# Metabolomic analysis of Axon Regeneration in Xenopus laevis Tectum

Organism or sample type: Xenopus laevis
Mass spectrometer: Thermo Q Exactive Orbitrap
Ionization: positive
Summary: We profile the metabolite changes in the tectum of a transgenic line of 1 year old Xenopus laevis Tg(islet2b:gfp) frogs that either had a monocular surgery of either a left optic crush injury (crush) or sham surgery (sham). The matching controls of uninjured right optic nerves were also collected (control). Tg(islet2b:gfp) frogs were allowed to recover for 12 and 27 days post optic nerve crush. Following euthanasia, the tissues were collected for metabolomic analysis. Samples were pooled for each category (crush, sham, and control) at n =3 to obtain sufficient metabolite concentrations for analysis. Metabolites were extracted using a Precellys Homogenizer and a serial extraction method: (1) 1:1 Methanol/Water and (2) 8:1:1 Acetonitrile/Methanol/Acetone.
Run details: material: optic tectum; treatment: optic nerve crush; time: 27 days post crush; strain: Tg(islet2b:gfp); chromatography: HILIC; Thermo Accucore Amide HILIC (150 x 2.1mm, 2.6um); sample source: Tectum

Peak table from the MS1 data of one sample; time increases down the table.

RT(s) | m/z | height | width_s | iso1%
477 | 102.1279 | 7.0e4 | 3 | -
477 | 97.0762 | 6.0e4 | 3 | -
477 | 106.0458 | 5.3e4 | 3 | -
477 | 313.1973 | 5.0e4 | 4 | 19
477 | 255.1558 | 4.9e4 | 4 | -
486 | 105.0424 | 2.6e5 | 4 | -
486 | 74.0969 | 1.5e5 | 4 | -
489 | 313.1975 | 7.7e4 | 3 | -
489 | 215.1248 | 6.6e4 | 4 | 10
491 | 113.1073 | 2.8e5 | 5 | 12
491 | 74.0969 | 2.3e5 | 4 | 5
491 | 102.0915 | 1.4e5 | 4 | 6
491 | 83.0608 | 8.3e4 | 4 | -
491 | 79.9902 | 7.5e4 | 4 | -
491 | 86.0968 | 5.2e4 | 4 | -
492 | 273.1663 | 1.9e5 | 6 | 14
492 | 284.3302 | 1.2e5 | 4 | 19
492 | 168.1491 | 1.1e5 | 6 | 10
492 | 313.1974 | 1.1e5 | 4 | 15
492 | 111.0917 | 9.2e4 | 5 | 8
492 | 255.1558 | 9.2e4 | 6 | 15
492 | 215.1248 | 6.2e4 | 3 | -
492 | 144.9818 | 5.6e4 | 5 | 4
492 | 217.1040 | 5.1e4 | 4 | 7
500 | 273.1663 | 6.9e4 | 5 | 11
500 | 284.3302 | 5.6e4 | 5 | 20
501 | 192.0612 | 5.3e4 | 5 | -
502 | 79.9901 | 8.0e4 | 4 | -
502 | 83.0608 | 5.1e4 | 4 | -
506 | 102.0915 | 1.9e5 | 4 | 5
506 | 79.9902 | 1.1e5 | 4 | -
506 | 86.0968 | 7.4e4 | 4 | -
506 | 105.1105 | 6.9e4 | 4 | -
506 | 192.0612 | 6.4e4 | 4 | 11
506 | 111.0917 | 6.0e4 | 4 | 7
506 | 273.1663 | 5.1e4 | 4 | -
508 | 104.1071 | 1.6e5 | 5 | -
513 | 192.0612 | 6.1e4 | 3 | 7
522 | 105.0425 | 3.4e5 | 3 | 4
522 | 74.0970 | 1.3e5 | 4 | 3
522 | 102.0915 | 8.4e4 | 4 | 4
522 | 79.9902 | 6.9e4 | 4 | -
522 | 83.0608 | 5.2e4 | 4 | -
529 | 74.0969 | 1.9e5 | 4 | 5
529 | 102.0915 | 1.7e5 | 4 | 5
529 | 83.0608 | 8.4e4 | 4 | -
529 | 86.0968 | 5.7e4 | 4 | -
534 | 113.1073 | 2.0e5 | 3 | 7
534 | 74.0969 | 1.9e5 | 4 | 4
534 | 102.0915 | 1.7e5 | 4 | 6
534 | 79.9902 | 1.1e5 | 8 | -
534 | 83.0608 | 8.5e4 | 4 | -
534 | 86.0968 | 6.1e4 | 4 | -
534 | 105.1105 | 5.9e4 | 4 | -
534 | 111.0917 | 5.0e4 | 4 | -
540 | 113.1074 | 2.1e5 | 8 | 8
540 | 208.0388 | 7.5e4 | 7 | -
548 | 113.1073 | 1.9e5 | 3 | 8
549 | 208.0387 | 7.0e4 | 3 | 8
553 | 104.1071 | 1.4e5 | 6 | -
556 | 208.0387 | 5.5e4 | 4 | -
560 | 113.1073 | 1.2e5 | 4 | 9
562 | 74.0969 | 1.6e5 | 5 | 5
562 | 208.0388 | 1.5e5 | 4 | 8
562 | 83.0608 | 1.2e5 | 4 | -
562 | 79.9902 | 1.1e5 | 4 | -
562 | 167.0124 | 6.1e4 | 5 | 6
562 | 86.0968 | 5.2e4 | 5 | 5
562 | 296.9698 | 5.1e4 | 4 | -
563 | 105.0424 | 4.1e5 | 3 | 6
570 | 208.0388 | 1.8e5 | 4 | 8
570 | 74.0969 | 1.3e5 | 4 | -
570 | 102.0915 | 1.2e5 | 4 | 6
570 | 83.0608 | 1.1e5 | 4 | -
570 | 79.9902 | 7.6e4 | 3 | -
570 | 167.0124 | 6.9e4 | 4 | -
570 | 296.9698 | 6.8e4 | 5 | -
578 | 105.0424 | 7.9e4 | 4 | -
578 | 167.0123 | 5.4e4 | 4 | 6
580 | 113.1073 | 1.8e5 | 4 | 6
580 | 102.0915 | 1.2e5 | 6 | 6
581 | 74.0969 | 1.6e5 | 4 | 5
581 | 208.0388 | 1.4e5 | 6 | -
581 | 83.0608 | 1.1e5 | 3 | 6
581 | 79.9902 | 1.0e5 | 4 | -
581 | 296.9698 | 5.1e4 | 7 | -
587 | 83.0608 | 8.2e4 | 4 | -
590 | 102.0915 | 1.7e5 | 4 | 6
590 | 113.1074 | 1.7e5 | 4 | 8
590 | 79.9902 | 9.2e4 | 4 | -
590 | 86.0968 | 5.4e4 | 4 | 6
591 | 208.0388 | 1.7e5 | 4 | 8
591 | 296.9698 | 4.9e4 | 4 | 7
592 | 104.1071 | 2.2e5 | 4 | 15
592 | 167.0123 | 8.7e4 | 4 | -
598 | 113.1073 | 7.9e4 | 4 | -
598 | 208.0387 | 6.6e4 | 4 | -
602 | 104.1071 | 1.7e5 | 4 | 5
602 | 105.0424 | 1.5e5 | 4 | -
607 | 102.0915 | 1.6e5 | 4 | 6
607 | 74.0969 | 1.5e5 | 4 | -
607 | 208.0387 | 1.1e5 | 6 | -
607 | 83.0608 | 8.2e4 | 3 | -
607 | 167.0123 | 5.6e4 | 4 | -
610 | 83.0608 | 1.1e5 | 4 | -
610 | 79.9901 | 1.1e5 | 4 | -
610 | 86.0968 | 5.3e4 | 6 | -
614 | 208.0387 | 1.1e5 | 4 | -
618 | 105.0424 | 1.9e5 | 4 | -
618 | 74.0969 | 5.5e4 | 4 | -
628 | 102.0915 | 1.9e5 | 4 | -
628 | 74.0969 | 1.3e5 | 4 | -
628 | 208.0387 | 1.1e5 | 3 | -
628 | 83.0608 | 1.0e5 | 4 | -
628 | 79.9901 | 8.2e4 | 4 | -
632 | 113.1074 | 3.4e5 | 4 | 6
632 | 208.0388 | 2.7e5 | 3 | 6
632 | 167.0124 | 1.1e5 | 4 | -
632 | 86.0968 | 1.0e5 | 4 | -
632 | 105.1105 | 8.6e4 | 4 | -
632 | 111.0917 | 8.0e4 | 4 | -
632 | 296.9698 | 6.7e4 | 4 | -
632 | 106.0458 | 6.4e4 | 3 | -
632 | 273.1663 | 6.1e4 | 3 | 11
632 | 284.3303 | 5.7e4 | 3 | 13
632 | 313.1975 | 5.5e4 | 4 | 14
632 | 102.1279 | 5.3e4 | 3 | -
637 | 208.0387 | 5.1e4 | 4 | -
639 | 104.1071 | 1.3e5 | 5 | -
641 | 105.0424 | 3.9e5 | 4 | 4
641 | 83.0608 | 6.4e4 | 4 | -
641 | 167.0124 | 5.1e4 | 4 | -
641 | 273.1663 | 5.0e4 | 4 | -
647 | 102.0915 | 1.8e5 | 3 | 6
647 | 74.0969 | 1.8e5 | 3 | 5
647 | 208.0388 | 1.3e5 | 5 | -
647 | 83.0608 | 1.1e5 | 3 | -
647 | 79.9902 | 6.8e4 | 3 | -
647 | 273.1664 | 5.0e4 | 4 | 16
653 | 113.1074 | 2.1e5 | 4 | 7
653 | 208.0388 | 1.9e5 | 4 | 6
653 | 104.1071 | 1.8e5 | 3 | -
653 | 167.0124 | 9.4e4 | 7 | -
653 | 273.1664 | 6.0e4 | 5 | 14
653 | 255.1559 | 5.3e4 | 9 | -
653 | 102.0915 | 5.0e4 | 4 | -
655 | 83.0608 | 1.4e5 | 4 | -
655 | 79.9902 | 1.2e5 | 4 | -
655 | 86.0968 | 6.3e4 | 4 | -
655 | 105.1105 | 5.1e4 | 4 | -
658 | 113.1074 | 1.9e5 | 4 | -
665 | 104.1071 | 1.5e5 | 8 | -
670 | 104.1071 | 8.7e4 | 7 | -
670 | 208.0387 | 6.1e4 | 3 | 8
671 | 105.0424 | 2.4e5 | 4 | 9
671 | 102.0915 | 7.9e4 | 3 | 12
672 | 74.0969 | 1.3e5 | 4 | -
672 | 79.9902 | 6.9e4 | 4 | 3
672 | 83.0608 | 6.3e4 | 3 | -
672 | 208.0388 | 6.2e4 | 3 | 8
674 | 104.1071 | 2.3e5 | 3 | 5
675 | 105.0424 | 1.6e5 | 4 | -
677 | 113.1073 | 1.5e5 | 7 | -
677 | 83.0608 | 9.3e4 | 4 | -
681 | 104.1071 | 4.2e5 | 4 | -
681 | 102.0915 | 1.2e5 | 4 | -
681 | 208.0387 | 6.9e4 | 4 | -
681 | 144.9817 | 6.0e4 | 4 | -
684 | 104.1071 | 3.5e5 | 5 | -
685 | 83.0608 | 1.6e5 | 4 | 4
685 | 79.9902 | 1.1e5 | 3 | -
686 | 86.0968 | 7.1e4 | 3 | 6
686 | 111.0917 | 7.0e4 | 5 | 7
692 | 79.9902 | 1.4e5 | 4 | -
692 | 86.0968 | 7.9e4 | 4 | -
692 | 105.1105 | 5.7e4 | 4 | -
694 | 113.1073 | 2.9e5 | 8 | -
694 | 74.0969 | 7.7e4 | 6 | -
698 | 104.1071 | 4.3e5 | 3 | -
698 | 102.0915 | 1.0e5 | 8 | -
699 | 83.0608 | 3.6e5 | 3 | -
699 | 79.9902 | 2.7e5 | 3 | -
699 | 86.0968 | 2.3e5 | 4 | 6
699 | 111.0917 | 1.9e5 | 4 | 6
699 | 273.1663 | 1.6e5 | 4 | 13
699 | 144.9818 | 1.5e5 | 5 | -
699 | 284.3302 | 1.4e5 | 4 | 22
699 | 208.0388 | 1.2e5 | 3 | 8
699 | 102.1279 | 1.0e5 | 4 | 8
699 | 313.1975 | 9.8e4 | 4 | 18
699 | 255.1559 | 9.4e4 | 4 | 12
699 | 203.1749 | 9.0e4 | 4 | 12
699 | 146.9799 | 6.8e4 | 5 | 3
699 | 217.1041 | 6.3e4 | 8 | 7
699 | 88.1124 | 6.3e4 | 4 | -
699 | 167.0124 | 5.9e4 | 4 | -
699 | 125.1072 | 5.5e4 | 4 | -
699 | 74.0718 | 5.3e4 | 4 | -
699 | 215.1248 | 5.3e4 | 6 | 10
699 | 95.0607 | 5.2e4 | 3 | -
699 | 119.1178 | 4.9e4 | 4 | 7
704 | 74.0969 | 2.1e5 | 5 | -
705 | 79.9902 | 8.2e4 | 3 | -
707 | 102.0915 | 3.5e5 | 7 | 4
707 | 86.0968 | 8.1e4 | 7 | 6
707 | 102.1279 | 5.9e4 | 8 | -
708 | 113.1073 | 2.8e5 | 9 | -
710 | 83.0608 | 2.5e5 | 4 | -
710 | 79.9902 | 1.4e5 | 4 | -
716 | 83.0608 | 3.5e5 | 3 | 5
716 | 79.9901 | 2.6e5 | 3 | -
716 | 208.0388 | 8.5e4 | 14 | -
716 | 313.1974 | 7.9e4 | 7 | 17
716 | 255.1558 | 7.5e4 | 6 | 13
717 | 83.0608 | 4.3e5 | 3 | 4
717 | 86.0968 | 2.7e5 | 3 | 4
717 | 273.1663 | 1.7e5 | 3 | 12
717 | 102.1279 | 1.4e5 | 4 | -
717 | 111.0917 | 1.3e5 | 3 | 8
717 | 203.1749 | 1.0e5 | 4 | 8
717 | 88.1124 | 7.9e4 | 3 | -
717 | 279.0924 | 7.4e4 | 4 | 17
717 | 75.1003 | 6.6e4 | 4 | -
717 | 217.1040 | 6.4e4 | 7 | 10
717 | 100.1123 | 5.8e4 | 4 | 3
717 | 95.0606 | 5.8e4 | 3 | -
717 | 196.2054 | 5.3e4 | 7 | 16
717 | 81.0452 | 5.3e4 | 4 | -
717 | 103.0949 | 4.9e4 | 3 | -
720 | 97.0762 | 5.0e4 | 4 | -
723 | 88.1124 | 7.7e4 | 4 | 6
723 | 97.0763 | 5.5e4 | 2 | -
728 | 83.0608 | 1.4e5 | 4 | -
728 | 352.1813 | 5.5e4 | 8 | 23
729 | 144.9818 | 1.9e5 | 8 | 5
729 | 279.0924 | 1.1e5 | 8 | 19
729 | 167.1538 | 5.6e4 | 9 | -
732 | 284.3302 | 4.5e5 | 8 | 18
732 | 83.0608 | 3.2e5 | 4 | 4
732 | 86.0968 | 3.2e5 | 4 | 5
732 | 79.9902 | 2.8e5 | 4 | -
732 | 105.1105 | 2.7e5 | 4 | 4
732 | 102.1279 | 1.5e5 | 4 | 7
732 | 88.1124 | 1.1e5 | 4 | 5
732 | 332.3300 | 8.4e4 | 8 | 27
732 | 97.0763 | 6.1e4 | 4 | -
732 | 298.3095 | 6.0e4 | 8 | -
732 | 75.1003 | 5.7e4 | 4 | -
732 | 95.0606 | 5.2e4 | 4 | -
732 | 215.1248 | 4.9e4 | 8 | 12
736 | 104.1071 | 4.2e5 | 6 | -
737 | 74.0969 | 2.1e5 | 4 | -
744 | 111.0917 | 9.6e4 | 3 | -
744 | 215.1248 | 6.6e4 | 6 | -
745 | 113.1073 | 1.3e5 | 3 | -
747 | 86.0968 | 3.9e5 | 7 | 5
747 | 83.0608 | 3.8e5 | 4 | 5
747 | 79.9901 | 3.0e5 | 4 | -
747 | 102.1279 | 2.2e5 | 6 | 7
747 | 273.1663 | 1.9e5 | 6 | -
747 | 88.1124 | 1.3e5 | 7 | -
747 | 313.1974 | 8.4e4 | 6 | -
747 | 255.1558 | 6.6e4 | 6 | 16
747 | 97.0763 | 6.6e4 | 5 | 4
747 | 208.0387 | 6.0e4 | 6 | -
747 | 95.0606 | 5.3e4 | 5 | -
753 | 113.1073 | 3.4e5 | 4 | 9
754 | 83.0608 | 2.4e5 | 5 | 5
754 | 88.1124 | 1.9e5 | 6 | 6
754 | 79.9902 | 1.9e5 | 4 | -
754 | 102.1279 | 1.6e5 | 6 | 7
754 | 111.0917 | 8.3e4 | 5 | 7
756 | 105.1105 | 2.5e5 | 3 | 4
756 | 332.3300 | 2.3e5 | 6 | 21
756 | 273.1663 | 2.1e5 | 6 | 14
756 | 279.0924 | 1.9e5 | 6 | 20
756 | 144.9818 | 1.6e5 | 8 | -
756 | 203.1749 | 1.6e5 | 6 | 15
756 | 298.3095 | 1.5e5 | 6 | 19
756 | 352.1813 | 1.4e5 | 6 | 24
756 | 282.3146 | 1.1e5 | 6 | 20
756 | 167.1538 | 1.1e5 | 8 | -
756 | 324.1501 | 9.6e4 | 6 | 23
756 | 146.1172 | 8.5e4 | 6 | 8
756 | 304.2989 | 8.4e4 | 6 | 28
756 | 256.2990 | 8.0e4 | 6 | 20
756 | 313.1975 | 7.9e4 | 6 | 17
756 | 217.1041 | 7.9e4 | 6 | 12
756 | 300.3251 | 7.2e4 | 6 | 20
756 | 360.3612 | 6.9e4 | 6 | 27
756 | 146.9799 | 6.7e4 | 8 | -
756 | 215.1248 | 6.7e4 | 6 | -
756 | 118.1226 | 6.3e4 | 6 | 7
756 | 255.1558 | 6.3e4 | 6 | 15
756 | 263.0881 | 5.4e4 | 6 | 18
756 | 353.1442 | 5.2e4 | 6 | 32
756 | 119.1178 | 5.2e4 | 6 | -
756 | 305.1561 | 5.1e4 | 6 | -
756 | 261.1301 | 5.1e4 | 5 | 11
756 | 250.2005 | 5.1e4 | 6 | 11
756 | 337.1452 | 5.1e4 | 6 | 18
756 | 196.2054 | 5.0e4 | 7 | 18
760 | 83.0608 | 7.3e4 | 3 | -
760 | 79.9901 | 7.3e4 | 4 | -
764 | 113.1073 | 1.1e5 | 4 | -
767 | 88.1125 | 3.0e5 | 3 | 6
767 | 102.1279 | 2.6e5 | 3 | 5
767 | 111.0917 | 1.1e5 | 3 | -
767 | 75.1003 | 8.4e4 | 3 | -
767 | 103.0949 | 6.8e4 | 3 | -
767 | 97.0763 | 5.6e4 | 3 | -
768 | 79.9902 | 2.1e5 | 3 | 3
768 | 95.0607 | 5.2e4 | 3 | -
771 | 332.3301 | 2.1e5 | 4 | 25
771 | 83.0608 | 2.0e5 | 5 | 6
771 | 273.1663 | 1.9e5 | 4 | 11
771 | 298.3095 | 1.4e5 | 4 | 17
771 | 203.1749 | 1.1e5 | 4 | -
771 | 282.3146 | 9.9e4 | 4 | 20
771 | 167.1538 | 9.6e4 | 4 | -
771 | 304.2989 | 8.7e4 | 4 | 22
771 | 146.1172 | 8.3e4 | 4 | 9
771 | 217.1041 | 7.3e4 | 4 | 9
771 | 256.2991 | 7.1e4 | 4 | 21
771 | 313.1975 | 7.1e4 | 4 | -
771 | 360.3613 | 6.7e4 | 4 | 24
771 | 300.3252 | 6.4e4 | 4 | 20
771 | 353.1442 | 5.8e4 | 4 | 24
771 | 263.0881 | 5.3e4 | 4 | 23
771 | 255.1559 | 5.2e4 | 4 | 13
771 | 118.1226 | 5.2e4 | 4 | -
771 | 215.1248 | 5.2e4 | 4 | -
779 | 79.9902 | 2.0e5 | 6 | -
780 | 102.1279 | 3.4e5 | 7 | -
780 | 83.0608 | 3.0e5 | 4 | -
783 | 296.2424 | 1.7e5 | 9 | -
783 | 280.0959 | 1.6e5 | 8 | 5
783 | 250.2007 | 1.3e5 | 4 | 11
783 | 278.2319 | 6.0e4 | 8 | -
783 | 118.0863 | 5.5e4 | 4 | -
784 | 255.1560 | 2.6e5 | 4 | 11
784 | 215.1250 | 2.3e5 | 4 | -
784 | 202.1797 | 2.3e5 | 6 | -
784 | 226.9509 | 2.2e5 | 6 | -
784 | 353.1848 | 1.8e5 | 8 | -
784 | 240.1799 | 1.7e5 | 8 | -
784 | 331.2082 | 1.6e5 | 7 | -
784 | 365.1562 | 1.5e5 | 7 | -
784 | 205.1907 | 1.3e5 | 4 | -
784 | 393.2083 | 1.2e5 | 7 | -
784 | 284.2060 | 1.0e5 | 8 | -
784 | 168.1128 | 1.0e5 | 7 | -
784 | 104.1354 | 1.0e5 | 5 | -
784 | 167.0124 | 9.2e4 | 7 | -
784 | 251.1846 | 8.9e4 | 7 | -
784 | 314.3044 | 8.8e4 | 7 | -
784 | 212.1488 | 8.8e4 | 9 | -
784 | 196.1440 | 8.4e4 | 6 | -
784 | 338.1408 | 8.1e4 | 5 | -
784 | 204.1783 | 7.9e4 | 7 | -
784 | 158.9638 | 7.2e4 | 4 | -
784 | 132.0030 | 6.9e4 | 3 | -
784 | 233.0780 | 6.2e4 | 8 | -
784 | 533.3861 | 5.9e4 | 7 | -
784 | 193.1809 | 5.3e4 | 6 | -
784 | 520.3314 | 5.2e4 | 6 | -
784 | 391.1923 | 5.0e4 | 8 | -
784 | 121.9744 | 5.0e4 | 7 | -
786 | 708.4874 | 9.5e4 | 7 | 51
786 | 509.2863 | 9.3e4 | 7 | -
786 | 242.9249 | 9.2e4 | 7 | -
786 | 541.2605 | 8.1e4 | 7 | -
786 | 132.0766 | 7.8e4 | 7 | -
786 | 387.0861 | 7.7e4 | 7 | -
786 | 205.0789 | 7.5e4 | 7 | -
786 | 362.9253 | 7.3e4 | 7 | -
786 | 122.0811 | 7.2e4 | 6 | -
786 | 481.2607 | 6.5e4 | 7 | -
786 | 184.9852 | 6.4e4 | 10 | -
787 | 118.1226 | 4.5e5 | 4 | 8
787 | 97.0763 | 4.2e5 | 3 | -
787 | 217.1041 | 4.1e5 | 7 | 10
787 | 87.1002 | 3.9e5 | 3 | -
787 | 100.1123 | 3.8e5 | 4 | -
787 | 81.0452 | 3.4e5 | 4 | -
787 | 130.1588 | 3.4e5 | 3 | 8
787 | 116.1070 | 3.1e5 | 7 | -
787 | 123.0790 | 2.7e5 | 4 | -
787 | 226.0115 | 2.7e5 | 6 | -
787 | 305.1562 | 2.6e5 | 7 | 11
787 | 261.1302 | 2.5e5 | 7 | -
787 | 342.3356 | 2.5e5 | 4 | 32
787 | 346.3094 | 2.5e5 | 4 | 27
787 | 132.1017 | 2.5e5 | 4 | 10
787 | 155.1441 | 2.5e5 | 7 | -
787 | 296.2939 | 2.5e5 | 4 | -
787 | 196.2055 | 2.4e5 | 4 | -
787 | 153.1383 | 2.4e5 | 4 | -
787 | 277.1132 | 2.4e5 | 4 | 23
787 | 125.1072 | 2.4e5 | 4 | -
